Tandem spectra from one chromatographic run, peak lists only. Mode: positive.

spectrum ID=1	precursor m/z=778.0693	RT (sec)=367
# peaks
<184.073, 14>
<185.076, 6>
<480.805, 4>
<481.286, 8>
<557.515, 7>
<680.497, 14>
<681.495, 8>
<718.504, 7>
<718.527, 6>
<718.559, 4>
<718.598, 10>
<719.598, 94>
<739.545, 7>
<739.573, 21>
<740.570, 16>
<740.625, 4>
<748.051, 42>
<778.062, 100>
$$$$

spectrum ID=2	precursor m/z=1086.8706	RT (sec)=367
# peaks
<184.073, 11>
<556.512, 2>
<680.498, 9>
<717.588, 100>
<718.597, 3>
<739.569, 68>
<740.581, 4>
<1086.866, 49>
$$$$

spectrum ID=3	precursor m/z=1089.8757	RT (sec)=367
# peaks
<540.528, 4>
<556.503, 5>
<664.524, 5>
<680.472, 2>
<680.503, 10>
<681.491, 4>
<718.585, 2>
<719.615, 3>
<722.572, 3>
<723.598, 19>
<724.613, 2>
<739.568, 100>
<740.570, 10>
<741.571, 3>
<1089.875, 98>
$$$$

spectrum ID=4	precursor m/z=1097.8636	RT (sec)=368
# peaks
<556.502, 4>
<680.495, 15>
<739.571, 100>
<1097.858, 78>
$$$$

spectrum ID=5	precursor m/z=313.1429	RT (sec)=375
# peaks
<59.063, 10>
<65.044, 4>
<91.054, 87>
<149.023, 100>
<170.082, 3>
<184.092, 3>
<185.151, 3>
<205.084, 46>
<212.123, 3>
<222.121, 4>
<239.066, 10>
<271.120, 4>
<278.219, 6>
<295.218, 3>
<296.196, 7>
<296.214, 5>
<296.231, 11>
<313.140, 52>
$$$$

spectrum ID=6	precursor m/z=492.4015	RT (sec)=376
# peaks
<88.114, 3>
<100.113, 3>
<101.117, 6>
<102.128, 77>
<149.017, 3>
<251.044, 17>
<307.102, 17>
<363.169, 47>
<391.283, 8>
<419.234, 34>
<475.294, 72>
<492.398, 100>
$$$$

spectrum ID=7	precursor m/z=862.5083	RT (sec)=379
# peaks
<445.201, 10>
<532.232, 27>
<715.454, 56>
<802.483, 100>
<862.505, 12>
$$$$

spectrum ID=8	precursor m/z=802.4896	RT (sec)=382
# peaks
<59.063, 8>
<223.966, 1>
<223.976, 1>
<399.135, 1>
<445.203, 10>
<475.018, 1>
<532.233, 20>
<579.531, 15>
<621.186, 1>
<715.456, 31>
<799.906, 2>
<802.490, 100>
$$$$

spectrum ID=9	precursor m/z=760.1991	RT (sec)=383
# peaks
<207.030, 1>
<223.062, 5>
<266.999, 5>
<281.049, 8>
<297.080, 3>
<341.015, 9>
<355.068, 42>
<371.100, 47>
<373.081, 2>
<429.087, 17>
<445.119, 16>
<447.102, 1>
<503.107, 1>
<519.136, 1>
<760.197, 100>
$$$$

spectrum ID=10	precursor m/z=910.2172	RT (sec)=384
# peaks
<281.050, 6>
<341.020, 4>
<355.067, 13>
<371.102, 9>
<400.985, 5>
<415.033, 4>
<429.084, 9>
<445.118, 5>
<474.998, 4>
<489.051, 9>
<503.109, 5>
<505.075, 5>
<579.105, 6>
<637.085, 8>
<653.120, 26>
<727.135, 5>
<875.176, 17>
<910.212, 100>
$$$$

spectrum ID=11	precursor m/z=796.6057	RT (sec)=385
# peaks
<198.975, 3>
<327.289, 3>
<579.533, 97>
<796.604, 100>
$$$$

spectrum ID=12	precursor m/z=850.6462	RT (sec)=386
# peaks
<579.530, 4>
<734.465, 4>
<789.501, 5>
<790.495, 100>
<850.654, 18>
$$$$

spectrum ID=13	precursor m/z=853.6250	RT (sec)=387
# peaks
<102.129, 4>
<198.981, 2>
<579.528, 34>
<580.541, 15>
<730.428, 3>
<776.541, 2>
<790.460, 2>
<790.494, 5>
<793.414, 2>
<793.487, 44>
<795.507, 100>
<795.622, 2>
<817.457, 3>
<818.646, 4>
<850.711, 2>
$$$$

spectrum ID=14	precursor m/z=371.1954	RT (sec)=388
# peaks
<59.063, 100>
<59.084, 4>
<88.114, 18>
<101.061, 4>
<102.126, 4>
<111.044, 9>
<129.055, 26>
<147.065, 10>
<241.180, 5>
<259.191, 10>
<266.999, 3>
<311.148, 5>
<336.269, 5>
<354.187, 3>
<354.203, 3>
<354.276, 8>
<354.353, 5>
<371.196, 81>
$$$$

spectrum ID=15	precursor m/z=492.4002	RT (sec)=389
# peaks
<88.114, 3>
<101.108, 5>
<102.129, 100>
<149.023, 4>
<251.046, 7>
<307.110, 17>
<363.172, 31>
<391.284, 5>
<411.092, 4>
<419.237, 22>
<475.295, 45>
<475.376, 3>
<475.393, 3>
<492.401, 80>
$$$$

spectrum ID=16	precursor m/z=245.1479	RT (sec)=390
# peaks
<59.064, 100>
<74.099, 15>
<88.114, 31>
<102.095, 17>
<156.089, 8>
<185.084, 14>
<186.062, 9>
<186.101, 12>
<203.151, 12>
<210.120, 9>
<227.028, 13>
<227.187, 24>
<228.093, 13>
<228.120, 51>
<228.164, 10>
<228.195, 35>
<228.231, 10>
<245.145, 47>
$$$$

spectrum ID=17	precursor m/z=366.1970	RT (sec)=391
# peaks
<88.113, 33>
<201.047, 6>
<279.094, 100>
<282.185, 3>
<307.193, 2>
<314.926, 3>
<331.233, 3>
<331.267, 3>
<348.219, 2>
<349.233, 3>
<349.298, 2>
<366.195, 22>
$$$$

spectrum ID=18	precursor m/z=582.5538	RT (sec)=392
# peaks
<59.065, 13>
<88.111, 2>
<192.149, 6>
<565.550, 4>
<582.550, 100>
$$$$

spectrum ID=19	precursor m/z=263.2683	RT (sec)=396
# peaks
<82.999, 5>
<86.098, 19>
<101.009, 7>
<104.990, 2>
<115.136, 3>
<119.022, 2>
<132.138, 100>
<143.013, 4>
<143.032, 3>
<143.054, 10>
<146.155, 3>
<203.076, 9>
<203.113, 6>
<245.140, 3>
<263.270, 31>
$$$$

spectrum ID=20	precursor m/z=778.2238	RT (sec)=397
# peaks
<223.053, 4>
<223.067, 4>
<266.998, 3>
<281.049, 9>
<283.051, 7>
<297.078, 8>
<341.014, 7>
<355.072, 26>
<371.100, 29>
<372.101, 3>
<373.094, 7>
<429.085, 14>
<445.119, 16>
<447.128, 3>
<503.111, 5>
<579.526, 16>
<593.553, 40>
<778.229, 100>
$$$$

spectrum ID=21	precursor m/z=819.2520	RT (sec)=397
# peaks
<59.062, 26>
<74.099, 35>
<429.216, 6>
<451.220, 28>
<489.255, 6>
<699.482, 49>
<717.480, 21>
<721.476, 100>
<759.536, 7>
$$$$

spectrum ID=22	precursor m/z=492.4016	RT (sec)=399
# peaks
<60.083, 2>
<74.098, 4>
<88.117, 4>
<101.107, 3>
<102.129, 100>
<149.022, 9>
<251.049, 10>
<303.190, 4>
<307.111, 18>
<325.213, 8>
<363.169, 50>
<369.012, 2>
<391.304, 3>
<397.081, 2>
<419.227, 22>
<419.251, 4>
<475.299, 75>
<475.365, 4>
$$$$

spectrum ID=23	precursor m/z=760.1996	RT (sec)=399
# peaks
<207.032, 2>
<223.063, 9>
<266.998, 9>
<281.050, 12>
<297.081, 4>
<341.018, 15>
<355.069, 60>
<371.100, 74>
<373.079, 2>
<429.088, 25>
<445.118, 28>
<447.097, 2>
<760.196, 100>
$$$$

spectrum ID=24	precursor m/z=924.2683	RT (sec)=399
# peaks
<221.084, 5>
<223.063, 9>
<266.999, 9>
<281.051, 22>
<297.082, 9>
<341.017, 25>
<355.069, 61>
<371.100, 80>
<415.037, 5>
<429.087, 70>
<445.119, 62>
<503.107, 15>
<519.138, 15>
<577.124, 4>
<651.143, 6>
<873.193, 3>
<889.228, 51>
<924.263, 100>
$$$$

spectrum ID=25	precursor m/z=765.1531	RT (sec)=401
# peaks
<283.050, 1>
<355.068, 1>
<356.068, 2>
<357.066, 3>
<358.063, 3>
<359.064, 2>
<360.068, 1>
<371.099, 1>
<372.099, 2>
<373.097, 4>
<374.097, 4>
<375.095, 3>
<376.097, 2>
<431.085, 1>
<432.086, 1>
<579.530, 7>
<580.536, 33>
<765.158, 100>
$$$$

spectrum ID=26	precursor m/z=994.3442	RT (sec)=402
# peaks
<88.079, 1>
<88.113, 17>
<281.051, 1>
<355.065, 2>
<371.097, 1>
<429.088, 1>
<445.104, 1>
<670.980, 1>
<737.203, 1>
<821.077, 2>
<883.070, 1>
<934.390, 1>
<958.449, 1>
<959.263, 13>
<994.339, 100>
$$$$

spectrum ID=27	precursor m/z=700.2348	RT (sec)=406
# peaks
<207.032, 2>
<223.060, 7>
<266.998, 8>
<281.050, 13>
<297.081, 7>
<341.018, 14>
<355.068, 42>
<371.099, 42>
<427.300, 3>
<429.087, 12>
<445.118, 29>
<448.254, 1>
<503.104, 4>
<519.134, 7>
<551.493, 2>
<580.536, 23>
<602.512, 29>
<700.228, 100>
$$$$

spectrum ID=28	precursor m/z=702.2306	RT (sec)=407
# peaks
<223.061, 8>
<281.046, 5>
<283.046, 5>
<297.081, 7>
<341.019, 8>
<343.016, 7>
<355.068, 27>
<356.066, 10>
<357.069, 20>
<371.095, 17>
<372.100, 12>
<373.097, 18>
<429.082, 9>
<431.085, 8>
<445.117, 10>
<446.117, 7>
<447.117, 18>
<702.225, 100>
$$$$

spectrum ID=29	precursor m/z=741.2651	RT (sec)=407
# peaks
<59.064, 9>
<351.099, 2>
<644.466, 2>
<741.257, 100>
$$$$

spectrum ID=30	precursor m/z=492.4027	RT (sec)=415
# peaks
<88.116, 2>
<101.108, 4>
<102.128, 100>
<149.020, 2>
<251.046, 8>
<307.106, 9>
<363.170, 25>
<391.286, 2>
<419.235, 22>
<457.168, 2>
<475.169, 3>
<475.294, 45>
<475.387, 3>
<492.403, 77>
$$$$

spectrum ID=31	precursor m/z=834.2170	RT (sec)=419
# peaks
<207.032, 1>
<223.062, 3>
<266.997, 3>
<281.050, 7>
<297.081, 2>
<341.017, 7>
<355.069, 25>
<371.099, 30>
<415.034, 1>
<429.086, 13>
<445.118, 18>
<447.097, 1>
<503.106, 2>
<519.139, 2>
<834.217, 100>
$$$$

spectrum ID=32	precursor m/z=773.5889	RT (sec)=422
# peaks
<184.072, 16>
<579.528, 3>
<601.513, 7>
<725.501, 15>
<762.596, 100>
<763.602, 4>
<773.582, 22>
$$$$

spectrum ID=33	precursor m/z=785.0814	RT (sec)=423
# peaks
<146.981, 15>
<579.533, 27>
<580.541, 10>
<601.514, 65>
<602.517, 24>
<725.506, 100>
<726.511, 43>
<785.080, 48>
$$$$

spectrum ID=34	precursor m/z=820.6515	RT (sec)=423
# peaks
<184.073, 10>
<762.597, 100>
<820.650, 20>
$$$$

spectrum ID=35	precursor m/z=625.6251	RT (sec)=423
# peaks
<74.098, 16>
<88.110, 2>
<264.268, 22>
<282.283, 8>
<516.514, 7>
<534.518, 63>
<552.539, 33>
<552.576, 2>
<625.622, 100>
$$$$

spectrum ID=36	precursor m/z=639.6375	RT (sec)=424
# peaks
<88.114, 37>
<264.267, 6>
<282.280, 1>
<504.506, 1>
<516.505, 2>
<534.524, 22>
<552.531, 12>
<639.636, 100>
$$$$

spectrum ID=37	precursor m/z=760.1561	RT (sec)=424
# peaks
<207.029, 5>
<209.080, 4>
<265.022, 3>
<266.999, 18>
<281.048, 23>
<297.083, 7>
<341.015, 25>
<355.069, 100>
<371.101, 94>
<417.030, 3>
<429.083, 34>
<431.072, 8>
<445.117, 43>
<503.114, 7>
<574.513, 24>
<577.103, 3>
<637.103, 3>
<683.429, 3>
$$$$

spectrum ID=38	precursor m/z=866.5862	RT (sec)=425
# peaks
<355.068, 2>
<579.523, 2>
<601.514, 4>
<725.504, 10>
<784.579, 75>
<866.581, 100>
$$$$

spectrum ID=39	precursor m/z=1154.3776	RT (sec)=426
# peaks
<184.071, 3>
<264.263, 4>
<504.508, 4>
<516.500, 4>
<534.523, 29>
<534.551, 4>
<602.511, 7>
<602.563, 5>
<725.507, 5>
<762.560, 5>
<762.599, 62>
<784.581, 80>
<785.597, 4>
<972.668, 2>
<1154.376, 100>
$$$$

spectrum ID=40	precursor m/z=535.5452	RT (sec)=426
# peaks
<252.266, 8>
<253.270, 9>
<264.267, 93>
<265.271, 100>
<271.282, 2>
<282.277, 12>
<283.281, 13>
<505.517, 7>
<517.513, 24>
$$$$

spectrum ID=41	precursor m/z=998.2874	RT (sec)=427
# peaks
<221.083, 4>
<223.062, 5>
<266.997, 6>
<281.049, 18>
<297.081, 5>
<341.016, 16>
<355.068, 40>
<371.098, 56>
<415.034, 4>
<429.086, 43>
<445.117, 44>
<503.104, 27>
<519.136, 10>
<725.160, 3>
<741.190, 3>
<947.211, 3>
<963.244, 39>
<998.279, 100>
$$$$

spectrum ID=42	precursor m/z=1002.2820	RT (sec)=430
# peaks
<355.069, 7>
<356.069, 5>
<357.067, 9>
<371.100, 8>
<372.101, 7>
<373.098, 11>
<374.099, 4>
<429.087, 4>
<430.088, 4>
<431.086, 8>
<432.085, 3>
<445.118, 4>
<446.119, 4>
<447.117, 7>
<448.117, 3>
<505.104, 4>
<967.246, 18>
<1002.281, 100>
$$$$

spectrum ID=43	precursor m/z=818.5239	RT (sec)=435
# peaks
<445.202, 4>
<715.456, 15>
<758.498, 100>
<818.515, 46>
$$$$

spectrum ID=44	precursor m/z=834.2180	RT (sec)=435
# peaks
<207.032, 1>
<223.063, 5>
<266.998, 4>
<281.051, 8>
<297.082, 3>
<341.017, 11>
<355.069, 34>
<371.101, 46>
<429.088, 19>
<445.119, 27>
<447.098, 3>
<503.106, 1>
<519.136, 1>
<834.216, 100>
$$$$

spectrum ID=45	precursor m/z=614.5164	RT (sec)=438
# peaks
<100.112, 16>
<266.997, 2>
<281.017, 8>
<282.996, 2>
<295.030, 3>
<297.011, 3>
<309.052, 2>
<309.080, 2>
<429.235, 3>
<489.042, 2>
<549.314, 3>
<549.335, 2>
<563.350, 11>
<579.375, 17>
<579.543, 2>
<597.384, 10>
<597.415, 3>
<614.512, 100>
$$$$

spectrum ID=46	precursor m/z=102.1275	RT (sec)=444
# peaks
<58.068, 12>
<60.048, 74>
<60.085, 22>
<72.083, 3>
<74.099, 8>
<84.085, 2>
<102.129, 100>
$$$$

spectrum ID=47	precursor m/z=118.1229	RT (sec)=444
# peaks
<58.069, 18>
<59.075, 2>
<72.083, 17>
<74.063, 5>
<86.098, 100>
<100.114, 7>
<101.120, 12>
<118.123, 91>
$$$$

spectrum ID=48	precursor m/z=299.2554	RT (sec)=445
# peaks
<59.064, 10>
<88.116, 6>
<96.952, 13>
<109.102, 5>
<112.929, 5>
<130.938, 99>
<153.013, 5>
<180.984, 6>
<187.000, 100>
<193.162, 5>
<198.115, 8>
<243.061, 37>
<263.233, 7>
<264.242, 7>
<281.242, 6>
<282.171, 9>
<282.281, 5>
<299.255, 18>
$$$$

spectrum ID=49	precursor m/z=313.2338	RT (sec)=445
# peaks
<59.065, 6>
<88.116, 4>
<91.055, 73>
<121.029, 3>
<133.101, 2>
<137.059, 3>
<149.023, 100>
<205.084, 32>
<239.071, 7>
<253.046, 6>
<253.222, 3>
<260.212, 3>
<269.032, 4>
<277.213, 3>
<278.216, 7>
<295.226, 5>
<296.197, 3>
<296.229, 15>
$$$$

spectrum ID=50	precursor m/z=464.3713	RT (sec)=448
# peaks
<74.099, 76>
<88.115, 6>
<165.037, 2>
<171.140, 2>
<341.016, 4>
<342.012, 2>
<343.004, 3>
<343.020, 5>
<411.191, 2>
<431.088, 4>
<447.124, 11>
<447.311, 4>
<464.371, 100>
$$$$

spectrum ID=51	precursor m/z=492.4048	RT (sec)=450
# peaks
<88.112, 4>
<101.109, 3>
<102.128, 100>
<251.044, 8>
<307.110, 9>
<363.172, 23>
<391.288, 4>
<411.099, 2>
<419.231, 8>
<419.250, 3>
<475.296, 31>
<492.405, 61>
$$$$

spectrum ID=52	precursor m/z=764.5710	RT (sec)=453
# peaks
<101.108, 1>
<102.128, 11>
<184.072, 1>
<579.531, 34>
<607.387, 1>
<663.449, 3>
<764.568, 100>
$$$$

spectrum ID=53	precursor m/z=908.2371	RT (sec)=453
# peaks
<223.063, 2>
<266.994, 1>
<281.055, 3>
<341.002, 4>
<341.022, 2>
<355.069, 12>
<371.100, 18>
<371.130, 1>
<429.077, 8>
<445.095, 1>
<445.123, 8>
<801.999, 1>
<813.363, 5>
<908.232, 100>
$$$$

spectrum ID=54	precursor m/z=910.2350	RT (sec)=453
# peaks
<222.090, 3>
<281.053, 4>
<355.068, 6>
<356.060, 9>
<357.056, 5>
<371.101, 16>
<373.097, 10>
<373.112, 3>
<429.058, 3>
<429.081, 10>
<430.081, 1>
<431.088, 11>
<445.124, 1>
<447.105, 10>
<519.129, 5>
<849.979, 5>
<850.413, 6>
<910.245, 100>
$$$$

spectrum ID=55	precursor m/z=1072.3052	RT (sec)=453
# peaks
<221.083, 4>
<223.063, 3>
<266.998, 4>
<281.050, 13>
<297.082, 4>
<341.017, 12>
<355.069, 35>
<371.100, 42>
<415.035, 3>
<429.087, 30>
<445.119, 35>
<503.106, 19>
<519.137, 8>
<577.122, 6>
<815.213, 3>
<1021.233, 3>
<1037.267, 38>
<1072.302, 100>
$$$$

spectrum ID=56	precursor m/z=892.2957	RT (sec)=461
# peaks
<266.997, 3>
<281.052, 7>
<341.025, 5>
<355.067, 30>
<371.104, 19>
<415.020, 5>
<429.068, 3>
<429.096, 8>
<445.102, 3>
<445.122, 6>
<503.099, 2>
<577.143, 4>
<615.516, 3>
<744.462, 4>
<769.776, 3>
<815.204, 11>
<829.418, 4>
<892.294, 100>
$$$$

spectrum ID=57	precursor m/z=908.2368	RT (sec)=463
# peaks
<223.062, 2>
<266.998, 3>
<281.050, 8>
<297.080, 3>
<299.062, 1>
<341.016, 8>
<355.069, 24>
<371.101, 31>
<415.038, 1>
<429.088, 14>
<445.119, 22>
<447.098, 1>
<503.107, 3>
<519.137, 5>
<521.115, 2>
<908.234, 100>
$$$$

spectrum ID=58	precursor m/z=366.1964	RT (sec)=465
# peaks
<88.113, 38>
<201.047, 7>
<279.093, 100>
<282.177, 2>
<349.299, 5>
<366.199, 28>
$$$$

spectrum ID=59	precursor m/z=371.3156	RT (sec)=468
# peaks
<59.064, 100>
<74.096, 12>
<88.114, 45>
<89.116, 10>
<101.062, 12>
<102.131, 20>
<111.044, 13>
<129.054, 55>
<147.065, 17>
<241.185, 17>
<259.190, 23>
<266.992, 9>
<310.310, 9>
<336.291, 8>
<354.206, 10>
<354.251, 15>
<354.299, 11>
<354.351, 18>
$$$$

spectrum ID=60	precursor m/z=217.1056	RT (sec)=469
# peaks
<59.063, 10>
<81.073, 2>
<98.976, 13>
<137.064, 3>
<137.096, 4>
<139.033, 2>
<147.115, 2>
<157.018, 3>
<158.015, 3>
<173.072, 2>
<175.988, 3>
<180.979, 4>
<182.080, 2>
<182.087, 3>
<200.083, 2>
<200.101, 4>
<200.130, 3>
<217.104, 100>
$$$$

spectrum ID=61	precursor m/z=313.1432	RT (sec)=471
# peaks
<59.063, 5>
<65.040, 2>
<81.071, 2>
<91.055, 76>
<132.137, 2>
<149.023, 100>
<205.083, 36>
<239.071, 4>
<278.215, 8>
<295.230, 5>
<296.151, 3>
<296.204, 3>
<296.230, 13>
<313.140, 46>
$$$$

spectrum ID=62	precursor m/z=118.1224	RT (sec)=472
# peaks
<58.068, 16>
<72.083, 17>
<74.062, 5>
<86.098, 100>
<100.113, 6>
<101.122, 11>
<118.123, 98>
$$$$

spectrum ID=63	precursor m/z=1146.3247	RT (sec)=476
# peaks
<221.083, 2>
<266.998, 3>
<281.049, 8>
<297.080, 2>
<341.016, 8>
<355.068, 24>
<371.099, 27>
<415.035, 2>
<429.086, 24>
<445.118, 22>
<503.105, 11>
<519.136, 5>
<577.123, 3>
<651.139, 2>
<889.224, 2>
<1095.250, 3>
<1111.283, 30>
<1146.317, 100>
$$$$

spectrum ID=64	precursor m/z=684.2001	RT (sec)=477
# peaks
<73.048, 1>
<147.065, 3>
<207.031, 6>
<221.084, 11>
<266.999, 5>
<281.050, 7>
<295.103, 3>
<324.986, 1>
<341.017, 32>
<355.069, 26>
<400.983, 5>
<415.038, 1>
<429.088, 55>
<445.118, 1>
<475.003, 2>
<489.054, 3>
<651.142, 1>
<684.200, 100>
$$$$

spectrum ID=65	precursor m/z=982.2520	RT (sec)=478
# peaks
<223.062, 1>
<266.996, 2>
<281.054, 4>
<297.084, 1>
<341.017, 4>
<355.068, 15>
<371.099, 18>
<415.031, 1>
<429.087, 9>
<445.119, 11>
<503.093, 1>
<503.115, 1>
<519.146, 2>
<521.107, 1>
<595.137, 1>
<667.185, 1>
<982.255, 100>
$$$$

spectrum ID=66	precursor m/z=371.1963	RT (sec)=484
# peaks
<58.066, 5>
<59.063, 84>
<74.099, 8>
<88.113, 31>
<102.126, 11>
<111.043, 15>
<129.053, 34>
<132.135, 5>
<147.064, 10>
<241.178, 6>
<259.188, 16>
<336.265, 5>
<353.206, 6>
<353.233, 10>
<354.265, 17>
<354.339, 10>
<354.384, 6>
<371.200, 100>
$$$$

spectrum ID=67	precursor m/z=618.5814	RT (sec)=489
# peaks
<88.077, 20>
<88.113, 68>
<102.127, 8>
<540.773, 4>
<601.377, 2>
<618.579, 100>
$$$$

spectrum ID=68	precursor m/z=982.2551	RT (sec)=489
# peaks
<223.062, 1>
<266.998, 2>
<281.051, 5>
<297.081, 2>
<341.017, 5>
<355.069, 18>
<371.100, 23>
<415.035, 1>
<429.087, 10>
<445.119, 16>
<503.105, 2>
<519.135, 4>
<521.116, 1>
<593.160, 1>
<595.138, 1>
<982.253, 100>
$$$$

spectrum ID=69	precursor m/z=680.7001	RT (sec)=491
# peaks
<88.113, 5>
<439.197, 3>
<495.266, 12>
<551.328, 15>
<565.512, 2>
<593.598, 3>
<607.390, 25>
<663.452, 100>
<680.700, 38>
$$$$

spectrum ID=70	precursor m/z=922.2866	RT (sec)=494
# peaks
<223.061, 1>
<266.997, 2>
<281.049, 4>
<297.079, 1>
<341.017, 6>
<355.069, 17>
<371.100, 22>
<415.036, 1>
<429.088, 10>
<445.117, 15>
<503.107, 3>
<519.136, 3>
<593.155, 1>
<922.284, 100>
$$$$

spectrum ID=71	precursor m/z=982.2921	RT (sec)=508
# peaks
<223.066, 1>
<266.997, 1>
<281.049, 4>
<297.081, 1>
<341.016, 5>
<355.069, 14>
<371.099, 19>
<415.036, 1>
<429.087, 10>
<445.117, 13>
<503.106, 3>
<519.138, 2>
<982.287, 100>
$$$$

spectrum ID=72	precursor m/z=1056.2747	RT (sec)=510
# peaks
<223.062, 1>
<266.997, 1>
<281.050, 3>
<297.082, 1>
<341.016, 4>
<355.069, 14>
<371.100, 21>
<415.036, 1>
<429.087, 9>
<445.118, 14>
<503.106, 2>
<519.136, 3>
<593.156, 1>
<1056.270, 100>
$$$$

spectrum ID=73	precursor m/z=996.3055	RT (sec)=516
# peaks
<223.063, 1>
<266.999, 1>
<281.049, 3>
<297.081, 1>
<341.017, 4>
<355.068, 14>
<371.100, 20>
<429.088, 8>
<445.118, 13>
<503.105, 2>
<519.137, 3>
<593.156, 1>
<996.303, 100>
$$$$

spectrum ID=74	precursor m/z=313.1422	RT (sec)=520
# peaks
<59.062, 4>
<91.055, 74>
<149.022, 100>
<205.085, 37>
<239.070, 6>
<253.215, 2>
<277.214, 3>
<278.216, 5>
<295.220, 3>
<296.189, 5>
<296.227, 14>
<313.142, 60>
$$$$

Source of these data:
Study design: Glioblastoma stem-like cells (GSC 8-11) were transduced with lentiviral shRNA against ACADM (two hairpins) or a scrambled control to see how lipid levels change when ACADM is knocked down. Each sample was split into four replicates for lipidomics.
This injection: material: standard lipid mix; run type: standard
Data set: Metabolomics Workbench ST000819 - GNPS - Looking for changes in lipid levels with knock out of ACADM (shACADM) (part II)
